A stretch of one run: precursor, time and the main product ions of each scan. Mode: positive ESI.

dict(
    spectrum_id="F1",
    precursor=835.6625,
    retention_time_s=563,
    x=[171.1192, 175.0983, 178.1337, 267.0696, 274.2662, 281.2570, 283.2629, 309.2308, 309.2802, 310.2785, 311.2891, 311.8786, 312.2882, 312.3108, 315.2612, 339.2268, 350.9775, 355.0638, 372.2101, 389.2269, 412.3648, 500.9994, 560.4264, 615.0055, 690.6166, 832.7186, 833.5727, 835.6653],
    intensity=[1, 1, 1, 1, 1, 1, 2, 1, 5, 1, 2, 1, 1, 1, 1, 1, 1, 1, 1, 1, 1, 1, 1, 1, 1, 1, 1, 100]
)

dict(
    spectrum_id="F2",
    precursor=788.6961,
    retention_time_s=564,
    x=[97.1004, 148.0914, 153.0492, 183.0632, 219.2159, 222.8728, 229.1347, 261.2191, 267.1160, 283.2640, 284.2657, 285.2793, 309.2754, 311.2941, 312.2959, 321.2354, 365.1862, 439.2425, 483.2961, 530.9802, 533.4440, 546.3126, 577.5125, 645.5413, 733.6256, 753.5001, 785.5690, 788.6974],
    intensity=[2, 3, 2, 3, 2, 2, 3, 2, 3, 100, 16, 4, 10, 75, 10, 2, 3, 2, 2, 3, 2, 2, 3, 4, 2, 2, 6, 20]
)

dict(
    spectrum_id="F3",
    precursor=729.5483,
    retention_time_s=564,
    x=[135.0774, 174.9765, 177.1690, 187.1436, 191.0029, 204.0679, 243.2069, 247.1289, 264.2624, 282.2732, 309.2761, 311.2930, 312.2911, 323.2630, 328.2292, 382.3822, 384.3846, 400.2923, 449.3695, 527.1605, 573.5003, 585.4820, 661.0461, 667.6514, 684.6550, 716.9857, 727.5352, 729.5505],
    intensity=[4, 5, 4, 4, 3, 4, 3, 3, 5, 5, 5, 24, 4, 5, 4, 4, 4, 3, 3, 4, 4, 4, 3, 5, 4, 3, 6, 100]
)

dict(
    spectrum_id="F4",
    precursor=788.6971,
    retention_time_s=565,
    x=[95.0879, 111.1178, 114.0968, 123.1138, 125.1368, 129.0664, 139.1089, 158.9712, 161.1279, 201.1149, 233.1180, 283.2625, 284.2662, 284.8124, 285.2744, 309.2795, 310.2819, 311.2950, 312.2961, 327.1079, 337.3146, 352.1288, 448.3940, 458.8611, 534.2751, 785.5825, 786.5787, 788.6998],
    intensity=[2, 3, 2, 4, 2, 2, 2, 2, 3, 3, 2, 100, 24, 3, 5, 15, 6, 89, 23, 3, 4, 2, 2, 2, 2, 23, 25, 30]
)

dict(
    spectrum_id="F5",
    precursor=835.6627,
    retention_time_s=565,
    x=[96.0899, 109.1042, 121.1342, 162.0539, 177.0507, 183.0975, 199.1725, 201.8987, 203.1855, 204.0583, 229.1421, 265.0823, 271.0394, 279.1551, 281.2437, 283.2639, 293.2448, 296.2142, 309.2808, 310.2858, 311.2975, 312.2955, 326.2993, 351.2341, 386.0857, 625.3868, 707.6489, 835.6622],
    intensity=[1, 2, 2, 1, 1, 1, 3, 1, 1, 1, 1, 1, 1, 1, 1, 3, 1, 1, 9, 4, 3, 5, 1, 1, 1, 1, 1, 100]
)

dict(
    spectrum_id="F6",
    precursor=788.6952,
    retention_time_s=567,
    x=[124.0853, 125.1304, 133.0782, 146.0173, 158.0989, 176.0977, 248.8665, 270.9285, 273.1693, 283.2618, 284.2686, 290.9651, 297.2770, 309.2776, 310.2868, 311.2930, 312.2971, 313.2964, 337.3092, 354.3253, 406.2776, 450.3282, 476.3728, 481.2645, 706.6259, 785.5809, 786.5831, 788.7035],
    intensity=[2, 2, 2, 2, 2, 2, 2, 2, 2, 100, 20, 2, 2, 33, 5, 80, 19, 5, 3, 2, 2, 2, 2, 2, 2, 17, 9, 15]
)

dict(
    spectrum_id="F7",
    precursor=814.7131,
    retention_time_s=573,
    x=[111.1134, 139.1136, 151.1372, 190.1656, 190.9045, 191.0348, 191.1755, 225.0473, 242.0974, 258.9091, 283.2612, 297.2377, 299.2862, 305.2162, 309.2792, 310.2816, 311.2957, 319.2292, 485.3802, 498.9680, 624.4723, 765.9800, 772.5150, 810.6777, 811.0519, 811.4360, 811.5692, 811.6645],
    intensity=[7, 9, 7, 8, 13, 9, 7, 9, 7, 8, 13, 7, 9, 8, 100, 22, 30, 8, 9, 7, 7, 7, 7, 9, 8, 8, 10, 7]
)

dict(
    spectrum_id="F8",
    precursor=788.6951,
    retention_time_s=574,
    x=[127.0375, 135.1181, 144.9344, 172.1268, 190.9087, 218.9218, 239.1412, 248.2499, 259.1215, 276.0380, 283.2618, 284.2687, 284.8127, 309.2781, 310.2821, 311.2944, 312.2981, 313.2968, 337.3140, 357.1461, 383.3636, 507.3651, 584.3960, 695.5203, 706.9667, 786.5176, 786.6841, 788.6863],
    intensity=[1, 1, 1, 2, 2, 1, 2, 1, 1, 1, 19, 3, 2, 100, 20, 72, 30, 2, 2, 1, 1, 2, 1, 1, 1, 1, 2, 6]
)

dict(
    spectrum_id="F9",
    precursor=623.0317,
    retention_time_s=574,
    x=[245.9371, 264.2728, 267.9443, 274.9292, 287.9506, 290.9254, 291.9424, 309.9498, 311.9422, 329.9605, 331.9528, 351.9582, 353.9548, 371.9754, 393.9709, 395.9688, 413.9785, 415.9721, 455.9879, 457.9845, 475.9951, 477.9900, 478.9889, 540.0070, 541.0053, 558.0170, 559.0168, 623.0303],
    intensity=[6, 5, 5, 5, 7, 5, 5, 6, 7, 10, 13, 10, 9, 5, 23, 6, 15, 12, 19, 5, 23, 32, 6, 100, 15, 26, 5, 90]
)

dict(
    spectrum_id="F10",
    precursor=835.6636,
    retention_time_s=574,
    x=[111.1171, 175.0373, 176.0607, 185.1123, 186.0828, 189.1108, 211.1320, 221.0835, 227.1946, 264.1026, 275.1863, 309.2788, 310.2813, 311.2980, 312.2888, 314.3118, 318.9906, 366.9175, 390.3023, 411.1975, 497.2660, 527.3306, 541.3699, 542.2114, 831.6131, 832.6095, 833.6520, 835.6608],
    intensity=[2, 1, 2, 2, 2, 2, 1, 2, 3, 1, 1, 6, 3, 3, 2, 1, 2, 2, 1, 1, 1, 2, 2, 2, 2, 2, 3, 100]
)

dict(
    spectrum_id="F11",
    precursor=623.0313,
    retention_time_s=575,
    x=[125.9879, 204.9730, 264.2664, 267.9412, 274.9307, 287.9497, 289.9437, 290.9281, 311.9449, 331.9536, 333.9500, 351.9592, 353.9566, 371.9659, 391.9756, 393.9694, 413.9774, 415.9730, 455.9886, 457.9814, 475.9930, 477.9889, 478.9887, 540.0020, 541.0088, 558.0156, 602.0273, 623.0298],
    intensity=[5, 6, 4, 6, 5, 4, 13, 6, 7, 12, 5, 12, 4, 4, 5, 26, 26, 18, 18, 6, 20, 36, 7, 100, 11, 31, 4, 84]
)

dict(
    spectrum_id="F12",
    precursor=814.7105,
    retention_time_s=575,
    x=[125.0658, 186.9933, 217.0858, 218.0125, 218.2053, 255.1511, 268.1602, 279.0239, 284.3108, 287.1333, 309.2780, 310.2776, 311.2935, 312.3005, 337.3110, 338.3120, 346.8636, 349.8192, 359.2780, 375.2521, 409.1956, 415.0294, 435.2106, 570.3120, 676.6125, 723.6334, 811.5566, 812.6120],
    intensity=[6, 5, 6, 5, 7, 6, 6, 5, 5, 5, 100, 12, 42, 9, 18, 12, 6, 6, 5, 5, 5, 6, 6, 5, 7, 5, 5, 8]
)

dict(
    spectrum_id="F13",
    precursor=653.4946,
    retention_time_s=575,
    x=[95.0873, 113.0960, 153.1304, 164.9243, 176.0595, 187.0372, 199.0524, 217.0594, 230.0453, 236.2351, 250.2618, 264.2704, 273.2162, 282.2786, 283.2581, 300.2865, 311.3157, 353.2654, 384.4077, 420.0298, 439.1890, 440.1933, 482.3570, 486.3938, 495.3019, 636.6328, 637.6308, 653.4939],
    intensity=[4, 5, 5, 3, 4, 4, 5, 4, 3, 3, 5, 9, 4, 12, 6, 7, 8, 4, 4, 4, 4, 4, 4, 4, 5, 6, 8, 100]
)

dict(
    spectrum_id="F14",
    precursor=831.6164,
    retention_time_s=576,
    x=[111.0461, 174.1335, 193.9616, 217.1116, 225.0555, 227.2141, 237.2199, 266.2699, 278.1840, 307.2211, 307.2741, 309.2769, 310.2853, 311.2966, 312.3032, 318.0960, 395.3927, 396.3922, 397.3949, 398.3787, 437.8581, 549.9149, 601.4446, 617.3975, 659.4737, 664.4803, 733.6855, 831.6140],
    intensity=[1, 1, 1, 1, 1, 1, 1, 1, 1, 1, 2, 10, 1, 13, 2, 1, 3, 5, 3, 1, 1, 1, 1, 1, 1, 1, 1, 100]
)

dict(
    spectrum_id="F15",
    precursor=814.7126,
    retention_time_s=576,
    x=[109.0972, 133.0882, 167.1430, 183.1354, 194.0906, 282.2541, 283.1756, 283.2624, 299.0622, 309.2769, 310.2846, 311.2877, 337.2409, 337.3115, 382.7651, 395.3874, 396.3893, 410.9950, 512.9704, 589.4840, 603.0251, 611.3497, 646.5378, 677.6306, 775.5812, 810.6715, 811.6008, 814.7059],
    intensity=[8, 8, 6, 6, 8, 6, 8, 20, 6, 100, 11, 12, 6, 22, 6, 21, 19, 7, 6, 7, 6, 9, 9, 7, 7, 9, 7, 15]
)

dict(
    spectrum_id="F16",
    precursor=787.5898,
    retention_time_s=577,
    x=[121.1029, 123.0412, 132.1042, 165.0949, 166.1704, 267.2649, 273.1724, 283.2684, 284.2744, 297.2320, 307.2602, 309.2796, 310.2811, 311.2964, 312.2990, 313.3049, 335.2171, 337.3061, 339.3229, 395.3847, 396.3913, 397.3938, 419.2200, 504.4152, 509.3805, 587.5316, 785.5646, 787.5915],
    intensity=[1, 1, 1, 1, 1, 1, 1, 1, 1, 1, 1, 36, 10, 33, 8, 2, 1, 1, 1, 3, 5, 3, 1, 1, 1, 1, 1, 100]
)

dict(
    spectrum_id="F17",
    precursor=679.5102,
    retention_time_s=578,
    x=[118.0894, 121.0982, 133.0997, 149.1277, 158.9570, 174.0927, 191.1685, 235.2458, 239.1801, 252.2666, 255.2254, 265.2560, 271.2133, 283.2610, 288.1107, 303.2407, 306.8496, 312.2897, 351.2237, 379.1603, 382.8961, 395.3991, 409.2169, 471.2979, 504.4636, 539.3583, 677.5907, 679.5091],
    intensity=[4, 3, 6, 3, 3, 3, 3, 3, 4, 3, 3, 4, 3, 5, 3, 3, 4, 3, 4, 3, 3, 6, 3, 3, 3, 3, 8, 100]
)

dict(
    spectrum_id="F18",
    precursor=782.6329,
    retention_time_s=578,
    x=[95.0850, 133.0855, 142.9415, 151.1491, 177.1069, 183.1414, 189.0646, 226.9680, 267.0150, 283.2372, 305.1342, 309.2771, 311.2939, 325.2216, 328.7809, 395.3867, 396.3920, 397.3966, 437.2350, 453.1973, 484.0010, 495.3234, 523.4663, 617.4749, 618.0406, 779.6043, 780.6199, 782.6223],
    intensity=[4, 8, 7, 6, 6, 5, 4, 6, 4, 4, 4, 53, 53, 3, 4, 100, 42, 13, 4, 5, 4, 4, 4, 5, 4, 19, 10, 5]
)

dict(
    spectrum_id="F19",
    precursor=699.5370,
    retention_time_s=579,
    x=[283.2650, 284.2681, 311.2917, 395.3851, 396.3932, 397.3876, 699.5369],
    intensity=[2, 1, 3, 1, 1, 1, 100]
)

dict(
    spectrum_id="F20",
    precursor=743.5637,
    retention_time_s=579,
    x=[176.0650, 181.1085, 183.1176, 190.8977, 192.0341, 217.1900, 221.1296, 230.1415, 283.2647, 284.2689, 305.1773, 309.2793, 310.2760, 311.2851, 312.2917, 322.7762, 325.2796, 354.9942, 380.8536, 395.3757, 396.3964, 425.2000, 459.1847, 490.3867, 574.3124, 617.5107, 723.5051, 743.5639],
    intensity=[1, 1, 1, 1, 1, 1, 1, 1, 11, 2, 1, 3, 1, 3, 1, 1, 1, 1, 1, 1, 3, 1, 1, 1, 1, 1, 1, 100]
)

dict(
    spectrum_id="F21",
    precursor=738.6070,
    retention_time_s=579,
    x=[101.0691, 105.0649, 124.0905, 133.9900, 142.9370, 154.0595, 157.0852, 176.1574, 183.0784, 184.9789, 203.1909, 221.1454, 253.1019, 265.1713, 283.2670, 307.1337, 309.2712, 334.8869, 395.3876, 396.3909, 480.2260, 531.4799, 545.3481, 639.4941, 695.4411, 735.5775, 735.6429, 736.5725],
    intensity=[4, 3, 3, 5, 8, 3, 3, 3, 3, 3, 4, 3, 3, 3, 4, 3, 4, 3, 100, 25, 2, 3, 3, 3, 3, 5, 7, 5]
)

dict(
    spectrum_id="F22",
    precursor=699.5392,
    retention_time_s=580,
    x=[132.0042, 137.0495, 177.1148, 219.9773, 227.1999, 255.2286, 263.2394, 283.2638, 284.2628, 284.8116, 309.2760, 310.2819, 311.2944, 312.2950, 313.3091, 319.2468, 338.9695, 353.3324, 393.2444, 395.3795, 396.3874, 397.3958, 473.2876, 526.2957, 637.4755, 639.5198, 644.6309, 699.5378],
    intensity=[1, 1, 1, 1, 2, 1, 1, 23, 1, 1, 1, 1, 14, 4, 1, 1, 1, 1, 1, 1, 1, 2, 1, 1, 1, 1, 1, 100]
)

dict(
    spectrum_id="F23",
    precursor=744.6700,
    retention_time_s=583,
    x=[107.0465, 132.0995, 135.1215, 137.1298, 167.0527, 177.1119, 266.2623, 283.2254, 283.2630, 284.2651, 285.2706, 306.1257, 309.2788, 311.2967, 312.2979, 313.3164, 321.2355, 323.2575, 340.9712, 361.0992, 441.2319, 447.4243, 475.3768, 479.1900, 551.0043, 633.1356, 675.5211, 744.6602],
    intensity=[2, 3, 2, 2, 2, 4, 2, 3, 100, 25, 2, 3, 6, 36, 10, 2, 2, 2, 2, 2, 2, 3, 2, 2, 2, 2, 3, 4]
)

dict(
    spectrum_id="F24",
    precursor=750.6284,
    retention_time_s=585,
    x=[229.1187, 243.0669, 243.0905, 249.1144, 272.9295, 273.2585, 283.2621, 284.2651, 285.2651, 301.1839, 309.2774, 311.2986, 312.2901, 349.1877, 369.0301, 426.9746, 499.2849, 513.3846, 562.3824, 629.4537, 679.0089, 701.3732, 715.5482, 746.6936, 747.5507, 747.6064, 748.6119, 750.6293],
    intensity=[2, 2, 2, 2, 2, 2, 7, 9, 2, 2, 2, 2, 2, 2, 2, 2, 2, 2, 2, 2, 2, 2, 2, 2, 4, 39, 33, 100]
)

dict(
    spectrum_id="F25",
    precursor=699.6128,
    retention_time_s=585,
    x=[97.0973, 139.0808, 169.0837, 183.0943, 184.8831, 195.1192, 197.0777, 226.9584, 265.2636, 283.2633, 284.2666, 285.2710, 311.2927, 312.2982, 313.3022, 452.9801, 549.3131, 697.5017],
    intensity=[1, 1, 1, 1, 1, 1, 1, 1, 1, 100, 16, 2, 87, 23, 5, 1, 1, 1]
)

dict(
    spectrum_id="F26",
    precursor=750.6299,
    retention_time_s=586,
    x=[142.9364, 168.0114, 173.1321, 201.1658, 216.9259, 282.0596, 283.2617, 284.2569, 285.2701, 305.1670, 312.3088, 321.3038, 338.2985, 344.8676, 351.2112, 381.9273, 432.7769, 493.3861, 569.3857, 570.3682, 577.5222, 585.4462, 605.4912, 632.4340, 746.6838, 747.6097, 748.6147, 750.6272],
    intensity=[1, 1, 1, 2, 1, 1, 4, 2, 2, 1, 2, 1, 2, 1, 1, 2, 2, 2, 1, 2, 1, 3, 1, 1, 2, 61, 49, 100]
)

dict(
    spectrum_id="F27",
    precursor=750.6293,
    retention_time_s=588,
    x=[176.0642, 253.1717, 257.1433, 283.2657, 309.2762, 311.2885, 312.3022, 313.3044, 353.2460, 391.1554, 391.2975, 447.3764, 451.1245, 467.3729, 586.9758, 611.4093, 746.6810, 747.6125, 748.6190, 750.6310],
    intensity=[1, 2, 1, 2, 4, 1, 1, 2, 1, 1, 1, 1, 1, 1, 1, 1, 1, 100, 82, 89]
)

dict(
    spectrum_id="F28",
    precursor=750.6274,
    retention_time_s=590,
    x=[309.2797, 747.6095, 748.6147, 750.6299],
    intensity=[1, 100, 78, 33]
)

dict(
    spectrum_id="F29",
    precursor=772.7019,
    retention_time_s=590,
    x=[155.1065, 195.0971, 195.1225, 217.0796, 225.2673, 227.9071, 241.1073, 283.2574, 284.2621, 284.9736, 293.1727, 298.1199, 309.2786, 310.2820, 311.2944, 312.3000, 322.9930, 354.2330, 366.9906, 381.8188, 436.3263, 513.3909, 609.9754, 635.5265, 648.9548, 754.6383, 769.5485, 772.7128],
    intensity=[5, 5, 5, 5, 5, 5, 5, 17, 10, 5, 5, 5, 100, 19, 27, 12, 7, 4, 5, 6, 4, 4, 4, 4, 4, 4, 5, 5]
)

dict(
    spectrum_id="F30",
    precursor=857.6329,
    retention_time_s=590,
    x=[113.0999, 142.9365, 155.0626, 215.9641, 224.8727, 227.1926, 228.2064, 257.0141, 259.2389, 266.8878, 283.2676, 284.2647, 287.9944, 291.0936, 310.2783, 315.1756, 331.1663, 345.2391, 347.2603, 355.1641, 483.1797, 521.3444, 587.0195, 662.9113, 669.3464, 801.4145, 855.1845, 857.6298],
    intensity=[9, 4, 4, 4, 4, 8, 4, 4, 4, 4, 5, 8, 4, 5, 4, 4, 5, 4, 5, 4, 5, 5, 4, 4, 4, 4, 4, 100]
)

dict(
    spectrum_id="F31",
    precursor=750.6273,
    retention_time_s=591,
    x=[747.6089, 748.6125, 750.6262],
    intensity=[100, 86, 24]
)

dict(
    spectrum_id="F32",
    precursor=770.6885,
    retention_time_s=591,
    x=[177.0676, 245.1242, 268.9666, 283.2599, 284.2584, 309.2796, 310.2788, 311.2926, 312.2953, 339.3180, 341.0894, 358.9623, 364.9834, 452.3575, 483.1607, 601.0079, 607.0972, 659.5100, 768.6454],
    intensity=[5, 5, 4, 8, 4, 100, 24, 26, 7, 3, 4, 3, 3, 3, 4, 3, 3, 3, 5]
)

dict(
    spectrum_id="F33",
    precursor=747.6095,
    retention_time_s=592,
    x=[283.2644, 284.2677, 309.2779, 310.2811, 311.2946, 312.2967, 747.6111],
    intensity=[1, 1, 2, 1, 1, 1, 100]
)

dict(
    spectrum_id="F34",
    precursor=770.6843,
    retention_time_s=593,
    x=[98.1042, 111.1148, 156.9873, 169.9821, 177.1675, 193.2128, 195.1176, 199.0857, 216.9603, 221.2196, 227.1908, 234.9776, 239.1481, 265.2218, 283.2688, 307.2574, 308.2986, 309.2793, 310.2800, 311.2933, 312.2900, 348.2479, 355.3043, 454.3162, 508.1124, 602.5248, 767.6295, 768.6255],
    intensity=[6, 4, 3, 4, 3, 3, 4, 4, 3, 3, 3, 3, 3, 3, 7, 3, 3, 100, 31, 19, 5, 3, 4, 3, 3, 4, 5, 5]
)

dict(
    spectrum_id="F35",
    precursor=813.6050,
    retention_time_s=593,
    x=[133.9793, 164.9174, 190.8997, 227.2023, 228.2033, 244.0266, 283.2602, 284.2704, 305.2465, 307.2686, 309.2788, 310.2816, 311.2899, 320.1617, 321.2418, 354.2668, 399.0869, 401.0155, 414.9794, 473.0535, 538.0692, 649.4662, 694.3660, 746.6590, 809.6429, 811.6278, 811.6854, 813.6066],
    intensity=[2, 2, 2, 6, 5, 2, 4, 2, 1, 1, 8, 3, 2, 2, 2, 1, 1, 1, 1, 1, 2, 1, 1, 1, 2, 1, 1, 100]
)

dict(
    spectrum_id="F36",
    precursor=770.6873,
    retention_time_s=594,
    x=[109.1021, 123.0788, 139.0730, 180.1470, 193.1924, 221.9186, 283.2590, 289.1392, 309.2788, 310.2833, 311.2919, 321.2386, 327.2793, 339.3248, 380.2931, 409.2968, 425.2602, 447.2904, 480.9876, 482.2303, 547.3394, 573.4235, 601.4419, 603.5077, 635.5243, 728.6331, 768.5996, 770.6984],
    intensity=[4, 5, 5, 6, 5, 5, 12, 4, 100, 26, 8, 4, 4, 4, 6, 4, 5, 4, 6, 4, 4, 5, 4, 5, 7, 4, 6, 9]
)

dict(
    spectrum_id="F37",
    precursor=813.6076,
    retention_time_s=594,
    x=[140.0810, 142.9355, 162.0466, 164.9214, 199.1742, 207.0284, 220.9976, 222.0391, 227.2012, 239.0926, 283.2601, 284.2684, 300.0490, 309.2768, 310.2850, 312.2932, 331.2259, 433.2187, 437.8195, 563.3615, 589.4555, 617.4906, 665.4659, 709.4731, 809.5950, 810.5330, 811.6360, 813.6070],
    intensity=[6, 6, 10, 8, 8, 7, 6, 8, 10, 6, 16, 9, 8, 28, 7, 7, 8, 6, 6, 6, 6, 6, 6, 6, 9, 8, 6, 100]
)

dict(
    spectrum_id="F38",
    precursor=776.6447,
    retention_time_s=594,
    x=[107.0846, 160.0314, 166.0967, 184.8818, 201.0544, 241.0959, 263.1449, 283.2660, 285.0523, 294.0828, 299.9958, 309.2768, 311.2894, 373.1467, 401.0118, 405.8999, 409.3965, 435.4201, 437.1927, 488.3735, 506.3766, 559.4968, 610.9438, 706.6442, 721.6019, 773.6318, 774.6309, 776.6501],
    intensity=[6, 4, 5, 5, 5, 6, 4, 13, 5, 5, 5, 14, 5, 5, 4, 5, 12, 4, 5, 4, 4, 5, 5, 4, 5, 48, 38, 100]
)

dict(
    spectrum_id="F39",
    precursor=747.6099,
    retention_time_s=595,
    x=[283.2628, 309.2796, 310.2826, 311.2942, 747.6110],
    intensity=[1, 1, 1, 1, 100]
)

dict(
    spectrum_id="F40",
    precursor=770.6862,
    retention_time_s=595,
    x=[133.0863, 162.0533, 169.0865, 173.1133, 185.1709, 190.9006, 228.2120, 233.0738, 240.9716, 244.1073, 262.2437, 272.1181, 276.1122, 297.0797, 309.2785, 310.2820, 311.2971, 312.2960, 337.2980, 360.1348, 371.2365, 377.2234, 490.3781, 580.5002, 629.5150, 735.4797, 768.6708, 770.6908],
    intensity=[4, 3, 3, 4, 3, 3, 4, 4, 3, 3, 3, 3, 4, 3, 100, 14, 19, 7, 4, 3, 3, 3, 3, 3, 3, 3, 5, 5]
)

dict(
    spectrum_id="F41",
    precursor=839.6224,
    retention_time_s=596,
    x=[147.1145, 175.0442, 185.0788, 196.9069, 204.0487, 221.0536, 227.2018, 228.2087, 229.1913, 266.2618, 272.2360, 282.8208, 283.2658, 285.2434, 299.2419, 303.2328, 309.2814, 310.2832, 313.2747, 317.9791, 327.0050, 336.9974, 649.3488, 677.6066, 685.4651, 769.5739, 836.6813, 839.6223],
    intensity=[3, 2, 2, 2, 2, 2, 9, 3, 2, 2, 2, 2, 7, 2, 2, 4, 5, 3, 2, 2, 1, 2, 2, 1, 1, 3, 3, 100]
)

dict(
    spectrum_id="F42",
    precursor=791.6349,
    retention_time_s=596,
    x=[132.0930, 164.9212, 169.0695, 170.0857, 188.0432, 191.1383, 209.0964, 227.2030, 238.1450, 259.0927, 269.2298, 275.0826, 281.2457, 283.2657, 309.2803, 310.2813, 339.2925, 424.3294, 437.3169, 439.9743, 455.1739, 484.3823, 486.2744, 533.3893, 538.8899, 541.1274, 625.2848, 791.6374],
    intensity=[1, 1, 1, 1, 1, 1, 1, 4, 1, 1, 1, 1, 1, 3, 10, 2, 1, 1, 1, 1, 1, 2, 1, 2, 1, 1, 1, 100]
)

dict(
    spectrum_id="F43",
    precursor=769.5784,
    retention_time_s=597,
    x=[95.0843, 109.1033, 123.1218, 133.9491, 137.1310, 176.0631, 177.0701, 193.1214, 227.2030, 239.0248, 239.2421, 265.2569, 283.2601, 309.2809, 310.2771, 311.2887, 312.3044, 327.2921, 337.3096, 338.3241, 363.1758, 416.3500, 463.2043, 736.5024, 765.6288, 766.6133, 767.6257, 769.5793],
    intensity=[2, 3, 2, 2, 2, 2, 1, 2, 2, 2, 2, 2, 4, 36, 5, 7, 2, 2, 2, 2, 2, 1, 2, 2, 2, 5, 5, 100]
)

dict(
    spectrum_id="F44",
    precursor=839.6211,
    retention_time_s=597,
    x=[98.0888, 159.0730, 161.0167, 172.1431, 179.0721, 190.9254, 203.1683, 220.9519, 227.1974, 245.2259, 269.8231, 271.1168, 309.2807, 310.2752, 320.8557, 325.2136, 369.1492, 423.2319, 618.5065, 635.2407, 639.5018, 661.5325, 672.5689, 701.3566, 761.6495, 835.6654, 837.6381, 839.6227],
    intensity=[6, 7, 7, 6, 6, 8, 6, 10, 6, 7, 6, 6, 9, 6, 6, 6, 11, 6, 8, 8, 9, 7, 6, 6, 6, 9, 11, 100]
)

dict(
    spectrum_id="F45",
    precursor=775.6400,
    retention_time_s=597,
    x=[117.0895, 166.1317, 195.1027, 255.2061, 267.1082, 281.1358, 283.2563, 309.2792, 310.2801, 311.2970, 312.2945, 344.3348, 361.2216, 378.0047, 395.1829, 400.0912, 429.2730, 458.1718, 524.3948, 591.3369, 613.3311, 626.4816, 726.5554, 772.6251, 772.7134, 773.5266, 773.6206, 775.6395],
    intensity=[4, 2, 3, 3, 3, 3, 5, 15, 5, 9, 3, 3, 3, 3, 2, 3, 3, 3, 3, 3, 3, 3, 2, 3, 3, 4, 20, 100]
)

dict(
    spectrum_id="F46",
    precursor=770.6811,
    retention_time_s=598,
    x=[153.0629, 163.0484, 179.0226, 206.0611, 218.0594, 227.2026, 267.1985, 283.2582, 309.2749, 310.2780, 311.2902, 312.2991, 312.9784, 325.2722, 339.3242, 417.2603, 430.7397, 464.4127, 516.3894, 519.4855, 533.4435, 555.4316, 636.5062, 706.6194, 707.4713, 766.6320, 767.6099, 770.6902],
    intensity=[6, 6, 8, 6, 7, 5, 6, 6, 100, 32, 15, 5, 9, 7, 6, 6, 6, 9, 6, 6, 7, 13, 8, 8, 6, 9, 9, 8]
)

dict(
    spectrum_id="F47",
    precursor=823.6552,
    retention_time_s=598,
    x=[129.0502, 142.9370, 196.0709, 219.2168, 227.1902, 237.1086, 252.8844, 268.7540, 273.1559, 281.9424, 288.1546, 294.8753, 303.1974, 305.2479, 309.1938, 309.2756, 327.2872, 383.2118, 403.0382, 438.3246, 548.3054, 655.0430, 782.9849, 819.6437, 819.6859, 820.6566, 821.5981, 823.6591],
    intensity=[9, 14, 8, 6, 10, 8, 9, 7, 9, 6, 7, 6, 10, 6, 8, 6, 7, 7, 7, 7, 6, 6, 7, 7, 7, 21, 7, 100]
)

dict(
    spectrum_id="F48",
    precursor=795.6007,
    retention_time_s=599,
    x=[97.0999, 110.0285, 158.9662, 187.1080, 227.2057, 229.1842, 229.2034, 245.0646, 283.2666, 303.2396, 305.2341, 309.2775, 313.0881, 344.7836, 455.2874, 459.7784, 485.3067, 490.4164, 561.4335, 599.0626, 627.5385, 690.9744, 791.5161, 791.6390, 792.6438, 793.5763, 793.6483, 795.5938],
    intensity=[3, 1, 2, 1, 5, 1, 2, 2, 3, 2, 2, 2, 1, 1, 1, 1, 1, 1, 1, 1, 1, 1, 1, 15, 20, 2, 12, 100]
)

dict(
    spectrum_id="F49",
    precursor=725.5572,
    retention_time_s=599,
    x=[123.0499, 139.0870, 142.9396, 164.9209, 186.9941, 216.9213, 219.0728, 229.2056, 283.2593, 309.2750, 310.2882, 311.2987, 312.2959, 353.1865, 371.1526, 420.9505, 443.1396, 585.4734, 587.4672, 588.4753, 603.4855, 612.4181, 672.4182, 687.5728, 721.6176, 722.5959, 723.6076, 725.5515],
    intensity=[2, 1, 1, 3, 2, 2, 2, 1, 2, 7, 5, 4, 2, 1, 1, 1, 1, 3, 2, 1, 2, 2, 1, 1, 8, 22, 11, 100]
)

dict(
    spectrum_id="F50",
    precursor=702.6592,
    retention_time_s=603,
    x=[142.9351, 175.0293, 178.8820, 183.0629, 208.0282, 208.9580, 227.1965, 253.2717, 281.2336, 283.2638, 284.2740, 300.0670, 309.2748, 311.2899, 327.2993, 333.0784, 367.2236, 373.9414, 379.2206, 381.7974, 414.1908, 476.3409, 488.4119, 496.2437, 633.4722, 639.5108, 699.5178, 700.5107],
    intensity=[3, 4, 4, 3, 5, 5, 3, 5, 4, 100, 22, 3, 11, 7, 5, 3, 3, 4, 4, 3, 4, 6, 4, 3, 4, 9, 5, 4]
)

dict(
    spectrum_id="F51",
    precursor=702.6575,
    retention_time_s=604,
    x=[95.0845, 111.1162, 142.9379, 176.9341, 181.9030, 205.0481, 227.2029, 228.2048, 281.2438, 283.2009, 283.2643, 284.2672, 285.2676, 309.2791, 310.2867, 311.2901, 325.0335, 328.9850, 339.1673, 356.9418, 359.2027, 413.3740, 516.1926, 633.5267, 645.4804, 699.3519, 700.5018, 702.6605],
    intensity=[3, 4, 2, 3, 3, 2, 2, 2, 2, 2, 100, 16, 7, 19, 7, 6, 3, 3, 2, 2, 2, 3, 3, 2, 3, 2, 3, 3]
)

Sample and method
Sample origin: Actinomycetes
Study: T ISH SEVEN STRAIN MODELLING
